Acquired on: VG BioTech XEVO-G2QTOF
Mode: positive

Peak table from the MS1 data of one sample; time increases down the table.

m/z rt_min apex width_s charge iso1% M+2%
750.538 12.00 1.5e2 4 - - -
354.405 12.00 1.4e2 5 - - -
158.153 12.00 1.4e2 8 - - -
391.283 12.00 1.2e2 4 - - -
236.959 12.01 3.2e2 5 - - -
750.517 12.01 2.3e2 7 1 49 -
633.292 12.01 1.3e2 7 - - -
170.094 12.02 2.5e2 5 - - -
142.095 12.02 1.9e2 2 - - -
548.323 12.02 1.7e2 2 - - -
728.583 12.02 1.3e2 6 - - -
102.073 12.02 1.2e2 4 - - -
337.227 12.02 1.1e2 4 - - -
548.334 12.02 2.4e2 10 - - -
525.218 12.02 1.6e2 5 - - -
178.952 12.02 1.2e2 3 - - -
706.495 12.03 2.0e2 5 - - -
100.075 12.03 1.8e2 5 - - -
351.203 12.03 1.6e2 5 - - -
363.152 12.03 1.4e2 2 - - -
816.635 12.03 1.3e2 4 - - -
234.958 12.04 3.1e2 6 - - -
596.515 12.04 2.6e2 6 - - -
353.202 12.04 2.3e2 10 - - -
706.504 12.04 1.8e2 3 - - -
399.190 12.04 1.3e2 4 - - -
240.156 12.05 1.9e2 6 - - -
527.326 12.05 1.2e2 2 - - -
485.367 12.05 3.1e2 7 - - -
354.410 12.05 2.6e2 2 - - -
529.392 12.05 2.5e2 5 - - -
114.089 12.05 1.4e2 5 - - -
139.914 12.05 1.4e2 5 - - -
251.185 12.05 1.2e2 12 - - -
338.350 12.06 3.2e2 6 - - -
485.356 12.06 2.5e2 5 - - -
381.161 12.06 1.9e2 9 - - -
574.417 12.06 1.3e2 8 - - -
795.551 12.06 1.1e2 3 - - -
233.079 12.07 2.6e2 11 - - -
336.052 12.07 1.3e2 12 - - -
112.089 12.08 1.9e2 5 - - -
413.170 12.08 1.3e2 8 - - -
59.060 12.08 1.0e2 4 - - -
170.098 12.12 1.7e2 5 - - -
236.138 12.12 1.5e2 15 - - -
337.206 12.12 1.4e2 6 - - -
365.170 12.12 3.4e2 7 - - -
367.179 12.12 1.9e2 5 - - -
142.103 12.12 1.2e2 5 - - -
385.131 12.12 1.0e2 7 - - -
335.208 12.13 2.6e2 6 - - -
182.190 12.14 1.8e2 6 - - -
207.160 12.15 1.9e2 6 - - -
234.975 12.15 1.4e2 4 - - -
185.116 12.15 1.3e2 4 - - -
331.149 12.15 1.1e2 4 - - -
277.992 12.15 1.0e2 8 - - -
240.160 12.16 3.0e2 4 - - -
111.019 12.16 2.6e2 4 - - -
365.163 12.16 2.0e2 5 - - -
279.096 12.16 1.9e2 13 - - -
428.375 12.16 1.4e2 3 - - -
467.340 12.16 1.2e2 4 - - -
284.327 12.16 1.1e2 4 - - -
130.155 12.17 2.5e2 4 - - -
337.213 12.18 1.6e2 4 - - -
202.187 12.18 1.6e2 9 - - -
383.189 12.18 1.1e2 3 - - -
251.182 12.18 1.1e2 5 - - -
353.208 12.19 2.9e2 8 - - -
146.984 12.19 1.8e2 5 - - -
153.143 12.19 1.2e2 3 - - -
565.141 12.20 1.4e2 3 - - -
422.301 12.20 1.3e2 7 - - -
381.171 12.21 1.9e2 4 - - -
415.180 12.21 1.5e2 5 - - -
367.188 12.24 3.4e2 8 - - -
231.098 12.24 2.2e2 12 - - -
525.234 12.24 1.8e2 6 - - -
170.096 12.26 2.7e2 7 - - -
281.294 12.26 1.9e2 3 - - -
381.177 12.26 1.1e2 4 - - -
365.176 12.27 2.1e2 6 - - -
100.075 12.27 1.6e2 13 - - -
379.155 12.27 1.4e2 7 - - -
338.335 12.27 1.2e2 5 - - -
235.173 12.27 1.1e2 4 - - -
122.924 12.29 1.9e2 2 - - -
337.203 12.29 1.8e2 3 - - -
289.154 12.29 1.4e2 3 - - -
200.128 12.30 1.7e2 8 - - -
351.195 12.30 3.3e2 11 - - -
351.190 12.31 2.5e2 9 - - -
191.959 12.31 1.7e2 3 - - -
231.104 12.31 1.6e2 4 - - -
391.047 12.31 1.4e2 3 - - -
383.179 12.32 1.6e2 2 - - -
225.169 12.32 1.4e2 3 - - -
354.409 12.33 2.8e2 4 1 30 -
111.020 12.33 2.8e2 10 - - -
335.208 12.33 1.9e2 4 - - -
150.934 12.33 1.5e2 4 - - -
158.117 12.33 1.2e2 5 - - -
379.147 12.33 1.1e2 7 - - -
349.174 12.34 3.3e2 2 - - -
353.213 12.34 1.9e2 4 - - -
365.170 12.35 3.0e2 5 - - -
429.002 12.35 1.8e2 4 - - -
251.185 12.35 1.4e2 9 - - -
275.988 12.35 1.2e2 5 - - -
565.151 12.36 2.4e2 6 - - -
279.101 12.36 1.1e2 6 - - -
235.178 12.36 2.2e2 5 - - -
279.233 12.36 1.8e2 5 - - -
240.159 12.39 3.4e2 8 - - -
139.915 12.39 1.8e2 5 - - -
290.141 12.39 1.2e2 5 - - -
353.209 12.40 2.2e2 6 - - -
367.188 12.41 3.3e2 12 - - -
337.216 12.42 1.8e2 9 - - -
112.088 12.42 1.5e2 9 - - -
189.963 12.43 1.9e2 17 - - -
207.158 12.43 1.4e2 3 - - -
187.127 12.44 2.8e2 4 - - -
366.376 12.44 2.4e2 4 - - -
139.918 12.44 1.8e2 4 - - -
191.959 12.44 1.6e2 4 - - -
353.216 12.44 2.8e2 3 - - -
88.076 12.44 1.4e2 6 - - -
279.097 12.44 1.4e2 3 - - -
331.145 12.44 1.2e2 4 - - -
191.963 12.45 1.7e2 8 - - -
335.194 12.46 3.2e2 9 - - -
537.168 12.46 3.0e2 6 - - -
560.108 12.46 2.2e2 5 - - -
365.168 12.46 2.2e2 3 - - -
429.241 12.46 1.6e2 7 - - -
86.081 12.46 1.3e2 4 - - -
569.364 12.47 2.5e2 9 - - -
321.141 12.47 1.4e2 7 - - -
233.077 12.48 1.9e2 5 - - -
224.161 12.49 3.6e2 3 - - -
187.123 12.49 1.6e2 7 - - -
338.337 12.49 1.4e2 8 - - -
383.189 12.49 1.3e2 8 - - -
275.132 12.50 1.6e2 3 - - -
525.231 12.50 1.6e2 5 - - -
251.183 12.50 1.2e2 7 - - -
397.159 12.50 1.1e2 4 - - -
363.159 12.53 2.9e2 6 - - -
536.162 12.53 1.8e2 5 - - -
277.992 12.53 1.7e2 6 - - -
369.201 12.53 1.7e2 6 - - -
422.304 12.53 1.4e2 6 - - -
139.914 12.53 1.4e2 6 - - -
129.065 12.53 1.3e2 7 - - -
279.102 12.53 1.1e2 4 - - -
170.090 12.53 1.1e2 4 - - -
354.408 12.54 3.4e2 5 - - -
705.131 12.54 1.1e2 7 - - -
240.167 12.54 2.2e2 4 - - -
191.956 12.55 1.5e2 4 - - -
235.136 12.55 1.4e2 5 - - -
164.934 12.55 1.3e2 5 - - -
112.014 12.55 1.1e2 6 - - -
335.208 12.56 2.5e2 5 - - -
100.079 12.56 1.3e2 6 - - -
115.089 12.57 1.1e2 4 - - -
236.145 12.58 2.8e2 20 - - -
189.959 12.58 2.4e2 7 - - -
202.173 12.58 1.6e2 4 - - -
399.176 12.58 1.4e2 2 - - -
200.167 12.58 1.4e2 3 - - -
184.134 12.58 1.2e2 6 - - -
240.157 12.58 3.3e2 11 - - -
565.152 12.58 1.9e2 5 - - -
381.174 12.58 1.7e2 6 - - -
182.189 12.58 1.5e2 2 - - -
112.087 12.59 2.1e2 7 - - -
353.208 12.59 1.8e2 7 - - -
170.095 12.60 2.1e2 6 - - -
236.141 12.60 1.8e2 3 - - -
142.097 12.60 1.1e2 6 - - -
235.177 12.61 2.2e2 7 - - -
136.020 12.61 2.1e2 5 - - -
275.128 12.61 1.3e2 3 - - -
321.134 12.61 1.1e2 5 - - -
279.093 12.61 1.1e2 8 - - -
112.086 12.61 3.2e2 8 - - -
525.230 12.61 1.7e2 5 - - -
105.108 12.62 1.7e2 2 - - -
413.175 12.63 1.5e2 8 - - -
233.076 12.64 1.8e2 6 - - -
273.168 12.64 1.2e2 6 - - -
246.122 12.64 1.0e2 6 - - -
365.182 12.67 1.3e2 10 - - -
112.018 12.67 1.2e2 4 - - -
425.152 12.68 1.2e2 6 - - -
337.215 12.68 1.7e2 8 - - -
